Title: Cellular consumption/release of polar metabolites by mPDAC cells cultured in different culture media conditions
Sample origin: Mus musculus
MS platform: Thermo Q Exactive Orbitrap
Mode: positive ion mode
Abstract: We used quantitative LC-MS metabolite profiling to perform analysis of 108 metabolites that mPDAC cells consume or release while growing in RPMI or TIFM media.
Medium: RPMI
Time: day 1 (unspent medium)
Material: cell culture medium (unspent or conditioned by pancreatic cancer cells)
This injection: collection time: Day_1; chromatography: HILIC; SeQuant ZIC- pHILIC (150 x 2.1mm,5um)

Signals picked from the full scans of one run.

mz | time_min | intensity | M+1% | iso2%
162.097 | 9.41 | 9.1e7 | - | -
213.099 | 9.41 | 3.0e6 | - | -
178.059 | 9.41 | 1.4e6 | - | -
157.074 | 9.43 | 2.8e6 | - | -
156.084 | 9.45 | 2.4e6 | - | -
199.111 | 9.45 | 1.1e6 | - | -
163.094 | 9.45 | 9.4e5 | - | -
301.172 | 9.47 | 3.9e6 | - | -
156.072 | 9.47 | 1.5e6 | - | -
156.068 | 9.47 | 1.0e6 | - | -
265.134 | 9.49 | 3.1e6 | - | -
246.170 | 9.49 | 9.6e5 | - | -
266.138 | 9.51 | 6.0e7 | 0 | 1
132.076 | 9.51 | 5.7e6 | - | -
258.111 | 9.51 | 3.1e6 | 11 | -
370.111 | 9.51 | 8.6e5 | - | -
132.051 | 9.52 | 1.2e6 | - | -
132.080 | 9.52 | 9.2e5 | - | -
288.119 | 9.54 | 1.1e6 | - | -
132.066 | 9.56 | 4.5e8 | 0 | 1
133.069 | 9.56 | 2.5e7 | 1 | 1
86.060 | 9.56 | 2.2e6 | - | -
343.154 | 9.56 | 9.1e5 | - | -
291.119 | 9.58 | 2.7e6 | 11 | -
173.092 | 9.58 | 7.2e5 | - | -
309.130 | 9.60 | 5.8e7 | 11 | 2
93.065 | 9.60 | 2.4e7 | - | -
194.085 | 9.60 | 1.7e6 | - | -
273.109 | 9.60 | 1.5e6 | 15 | -
390.106 | 9.60 | 1.1e6 | - | -
212.096 | 9.62 | 4.1e7 | - | -
129.066 | 9.62 | 5.6e6 | - | -
134.092 | 9.62 | 8.0e5 | - | -
198.098 | 9.64 | 5.0e6 | - | -
134.083 | 9.64 | 4.8e6 | - | -
391.102 | 9.64 | 4.4e6 | 17 | -
386.147 | 9.64 | 3.2e6 | - | -
244.080 | 9.64 | 1.7e6 | 12 | -
306.031 | 9.64 | 7.2e5 | - | -
104.071 | 9.66 | 1.1e7 | - | -
203.053 | 9.66 | 4.2e6 | - | -
307.027 | 9.66 | 2.2e6 | 12 | -
234.078 | 9.66 | 1.7e6 | - | -
105.043 | 9.66 | 9.8e5 | - | -
148.043 | 9.66 | 7.6e5 | - | -
284.080 | 9.66 | 6.8e5 | - | -
217.130 | 9.68 | 8.6e6 | 8 | -
180.087 | 9.68 | 2.9e6 | 9 | -
302.071 | 9.68 | 2.1e6 | - | -
385.151 | 9.70 | 7.9e5 | - | -
358.104 | 9.74 | 1.4e6 | - | -
169.059 | 9.76 | 1.8e7 | 5 | -
84.045 | 9.78 | 1.1e7 | - | -
147.069 | 9.78 | 6.7e6 | - | -
147.068 | 9.78 | 4.8e6 | - | -
147.059 | 9.78 | 3.5e6 | - | -
130.044 | 9.78 | 2.3e6 | - | -
174.076 | 9.78 | 2.1e6 | - | -
130.043 | 9.78 | 1.9e6 | - | -
130.036 | 9.78 | 1.5e6 | - | -
130.062 | 9.78 | 1.0e6 | - | -
185.033 | 9.78 | 8.6e5 | - | -
176.094 | 9.80 | 3.2e6 | - | -
147.061 | 9.80 | 3.2e6 | - | -
147.092 | 9.80 | 2.7e6 | - | -
315.128 | 9.80 | 1.1e6 | - | -
159.547 | 9.80 | 1.0e6 | - | -
147.083 | 9.82 | 1.2e7 | - | -
152.100 | 9.82 | 1.6e6 | - | -
102.055 | 9.82 | 1.1e6 | - | -
294.150 | 9.82 | 9.7e5 | - | -
146.093 | 9.84 | 5.1e6 | - | -
638.175 | 9.84 | 9.6e5 | - | -
147.077 | 9.86 | 1.6e9 | 0 | 1
130.050 | 9.86 | 5.9e8 | 5 | -
152.094 | 9.86 | 2.2e8 | - | -
148.080 | 9.86 | 9.3e7 | 1 | 1
171.077 | 9.86 | 2.8e7 | 7 | -
84.045 | 9.86 | 1.4e7 | 6 | -
101.071 | 9.86 | 5.0e6 | - | -
153.090 | 9.86 | 1.5e6 | - | -
154.098 | 9.86 | 1.3e6 | - | -
159.544 | 9.86 | 1.3e6 | - | -
81.045 | 9.86 | 1.2e6 | - | -
865.328 | 9.86 | 7.7e5 | - | -
523.465 | 9.86 | 7.6e5 | - | -
135.067 | 9.88 | 4.4e7 | - | -
151.090 | 9.88 | 7.0e6 | - | -
293.146 | 9.88 | 4.5e6 | - | -
131.047 | 9.88 | 1.8e6 | - | -
88.058 | 9.88 | 1.3e6 | - | -
553.930 | 9.88 | 7.8e5 | - | -
105.085 | 9.88 | 7.2e5 | - | -
341.047 | 9.88 | 6.8e5 | - | -
685.187 | 9.90 | 1.9e6 | - | -
298.163 | 9.90 | 1.1e6 | - | -
424.101 | 9.90 | 1.0e6 | - | -
315.199 | 9.90 | 8.4e5 | - | -
74.097 | 9.90 | 8.1e5 | - | -
129.076 | 9.90 | 7.1e5 | - | -
147.063 | 9.92 | 2.1e6 | - | -
74.024 | 9.92 | 6.9e5 | - | -
85.052 | 9.92 | 6.7e5 | - | -
129.026 | 9.94 | 1.6e7 | 3 | -
147.096 | 9.94 | 2.1e6 | - | -
295.114 | 9.94 | 1.1e6 | - | -
638.204 | 9.94 | 7.4e5 | - | -
170.053 | 9.96 | 1.4e6 | - | -
358.165 | 9.96 | 1.3e6 | - | -
130.059 | 9.96 | 1.1e6 | - | -
130.066 | 9.96 | 7.8e5 | - | -
146.053 | 9.98 | 1.6e6 | - | -
130.037 | 9.99 | 9.1e5 | - | -
131.022 | 9.99 | 7.6e5 | - | -
133.061 | 10.01 | 3.9e7 | 5 | -
137.075 | 10.01 | 2.2e6 | - | -
182.132 | 10.03 | 3.6e6 | - | -
268.103 | 10.03 | 2.2e6 | - | -
250.093 | 10.03 | 7.2e5 | - | -
151.008 | 10.05 | 7.5e5 | - | -
130.046 | 10.07 | 9.0e5 | - | -
155.043 | 10.09 | 3.4e6 | 5 | -
197.095 | 10.11 | 4.7e6 | - | -
93.065 | 10.11 | 1.8e6 | - | -
78.046 | 10.19 | 2.0e6 | - | -
108.084 | 10.21 | 7.7e6 | - | -
162.077 | 10.21 | 1.5e6 | 9 | -
78.046 | 10.25 | 1.7e7 | - | -
203.114 | 10.25 | 1.1e7 | 8 | -
157.080 | 10.27 | 1.3e6 | - | -
109.060 | 10.31 | 1.6e7 | - | -
106.050 | 10.31 | 1.5e7 | 3 | 2
119.073 | 10.33 | 1.7e6 | - | -
76.040 | 10.33 | 1.6e6 | - | -
144.983 | 10.33 | 9.9e5 | - | -
78.046 | 10.35 | 2.6e7 | - | -
88.058 | 10.39 | 1.4e6 | - | -
189.091 | 10.39 | 1.4e6 | - | -
153.070 | 10.39 | 1.2e6 | - | -
128.071 | 10.39 | 7.2e5 | - | -
176.094 | 10.41 | 3.9e6 | - | -
146.082 | 10.41 | 2.0e6 | - | -
234.078 | 10.41 | 9.9e5 | - | -
197.041 | 10.41 | 8.1e5 | - | -
153.078 | 10.43 | 2.6e8 | - | -
148.061 | 10.43 | 5.0e7 | 5 | 1
135.067 | 10.43 | 2.7e7 | - | -
152.074 | 10.43 | 8.1e6 | - | -
155.082 | 10.43 | 1.8e6 | - | -
88.076 | 10.43 | 1.4e6 | - | -
106.069 | 10.43 | 1.1e6 | - | -
134.064 | 10.43 | 9.1e5 | - | -
154.075 | 10.45 | 8.7e5 | - | -
364.166 | 10.45 | 7.2e5 | - | -
204.106 | 10.47 | 2.1e6 | - | -
181.120 | 10.47 | 2.1e6 | - | -
176.103 | 10.47 | 1.0e6 | - | -
153.059 | 10.47 | 9.0e5 | - | -
153.086 | 10.47 | 7.9e5 | - | -
183.121 | 10.47 | 6.8e5 | - | -
182.124 | 10.49 | 5.8e7 | 0 | 1
165.097 | 10.49 | 1.7e7 | - | -
271.142 | 10.49 | 4.9e6 | - | -
206.124 | 10.49 | 1.2e6 | - | -
153.072 | 10.49 | 9.1e5 | - | -
238.093 | 10.57 | 1.1e6 | 12 | -
220.082 | 10.57 | 1.1e6 | - | -
168.097 | 10.59 | 5.2e6 | - | -
104.107 | 10.63 | 1.2e7 | - | -
134.045 | 10.63 | 1.2e7 | 4 | -
138.059 | 10.65 | 4.2e7 | - | -
281.138 | 10.65 | 1.6e6 | - | -
182.023 | 10.65 | 1.2e6 | - | -
137.055 | 10.65 | 1.0e6 | - | -
104.107 | 10.71 | 3.7e7 | - | -
310.114 | 10.75 | 5.4e6 | 11 | 2
292.103 | 10.75 | 1.1e6 | 11 | -
300.188 | 10.77 | 7.5e5 | - | -
255.147 | 10.79 | 9.9e5 | - | -
104.107 | 10.83 | 7.6e7 | 0 | -
113.164 | 10.83 | 4.0e7 | 4 | -
104.071 | 10.83 | 1.1e7 | - | -
105.111 | 10.83 | 3.8e6 | 2 | -
88.076 | 10.83 | 1.6e6 | - | -
212.106 | 10.85 | 6.8e5 | - | -
105.043 | 10.91 | 1.2e6 | - | -
100.112 | 10.97 | 7.1e5 | 7 | -
104.071 | 10.99 | 9.9e6 | 4 | -
263.014 | 11.05 | 2.6e6 | 5 | 8
144.048 | 11.07 | 9.0e5 | 7 | -
265.112 | 11.09 | 1.3e7 | 12 | 4
122.071 | 11.09 | 7.1e5 | - | -
241.032 | 11.11 | 7.3e6 | - | -
337.172 | 11.11 | 1.4e6 | 13 | -
243.028 | 11.11 | 6.9e5 | 10 | -
130.050 | 11.13 | 3.9e6 | - | -
296.098 | 11.15 | 2.1e6 | 12 | -
278.088 | 11.15 | 1.0e6 | 8 | -
230.099 | 11.35 | 8.6e5 | - | -
104.071 | 11.45 | 3.6e6 | - | -
130.050 | 11.53 | 1.9e6 | - | -
147.077 | 11.57 | 3.7e6 | - | -
337.194 | 11.67 | 8.4e5 | - | -
441.146 | 11.69 | 1.2e6 | - | -
337.172 | 11.71 | 1.1e8 | 14 | 2
319.162 | 11.71 | 1.8e6 | 14 | -
104.071 | 11.91 | 6.6e6 | - | -
156.077 | 12.05 | 3.4e6 | - | -
104.071 | 12.15 | 7.8e6 | 4 | -
162.097 | 12.17 | 8.7e5 | - | -
157.170 | 12.32 | 1.5e6 | - | -
309.166 | 12.36 | 4.0e6 | 12 | 2
104.071 | 12.46 | 7.3e6 | - | -
104.071 | 12.54 | 7.7e6 | - | -
138.114 | 12.84 | 1.0e7 | - | -
115.087 | 12.86 | 7.7e5 | - | -
121.088 | 12.96 | 3.6e6 | - | -
239.140 | 12.98 | 2.3e6 | - | -
133.098 | 13.00 | 4.9e7 | 5 | -
138.114 | 13.00 | 4.1e7 | - | -
276.196 | 13.00 | 1.3e6 | - | -
338.342 | 13.00 | 1.3e6 | - | -
120.104 | 13.00 | 1.2e6 | - | -
116.071 | 13.02 | 5.0e6 | 5 | -
115.087 | 13.02 | 1.9e6 | 5 | -
137.111 | 13.02 | 1.2e6 | - | -
104.071 | 13.28 | 6.2e6 | - | -
104.071 | 13.39 | 6.8e6 | - | -
104.071 | 13.59 | 6.2e6 | - | -
104.071 | 13.73 | 6.1e6 | - | -
105.043 | 13.73 | 8.2e5 | - | -
130.087 | 14.05 | 2.3e7 | 6 | -
129.103 | 14.05 | 1.2e6 | - | -
147.113 | 14.07 | 5.9e7 | 7 | -
153.133 | 14.07 | 7.8e6 | 0 | -
234.078 | 14.07 | 7.0e5 | 9 | -
136.107 | 14.09 | 1.5e6 | - | -
358.201 | 14.09 | 9.8e5 | 14 | 5
175.130 | 14.55 | 2.5e6 | - | -
181.131 | 14.55 | 6.7e5 | - | -
175.095 | 14.57 | 2.2e6 | - | -
175.141 | 14.57 | 2.0e6 | - | -
70.065 | 14.57 | 1.4e6 | - | -
175.109 | 14.59 | 1.9e6 | - | -
88.076 | 14.59 | 1.4e6 | - | -
175.132 | 14.59 | 1.2e6 | - | -
116.071 | 14.59 | 8.4e5 | - | -
175.126 | 14.61 | 4.8e6 | - | -
130.098 | 14.61 | 3.0e6 | 6 | -
386.207 | 14.61 | 1.5e6 | - | -
175.145 | 14.61 | 1.1e6 | - | -
175.085 | 14.61 | 7.2e5 | - | -
175.152 | 14.61 | 7.1e5 | - | -
180.136 | 14.63 | 4.8e6 | - | -
349.231 | 14.63 | 2.6e6 | - | -
182.137 | 14.63 | 1.8e6 | - | -
175.119 | 14.65 | 7.0e8 | 7 | -
181.139 | 14.65 | 1.2e8 | - | -
176.117 | 14.65 | 9.5e6 | - | -
158.093 | 14.65 | 3.2e6 | 9 | -
197.101 | 14.65 | 1.6e6 | - | -
355.251 | 14.69 | 9.9e5 | - | -
371.213 | 14.69 | 8.3e5 | - | -
175.111 | 14.71 | 4.7e6 | - | -
181.132 | 14.71 | 7.7e5 | - | -
83.061 | 14.73 | 1.1e6 | - | -
175.134 | 14.75 | 7.3e5 | - | -
175.112 | 14.77 | 3.8e6 | - | -
175.101 | 14.77 | 1.0e6 | - | -
175.144 | 14.87 | 1.0e6 | - | -
175.113 | 15.09 | 9.5e5 | - | -
88.076 | 15.37 | 1.1e6 | - | -
88.076 | 15.51 | 1.1e6 | - | -
130.098 | 15.57 | 9.9e5 | - | -
104.071 | 15.69 | 5.4e6 | - | -
105.043 | 15.79 | 7.2e5 | - | -
104.071 | 15.81 | 5.3e6 | - | -
104.071 | 16.38 | 4.6e6 | - | -
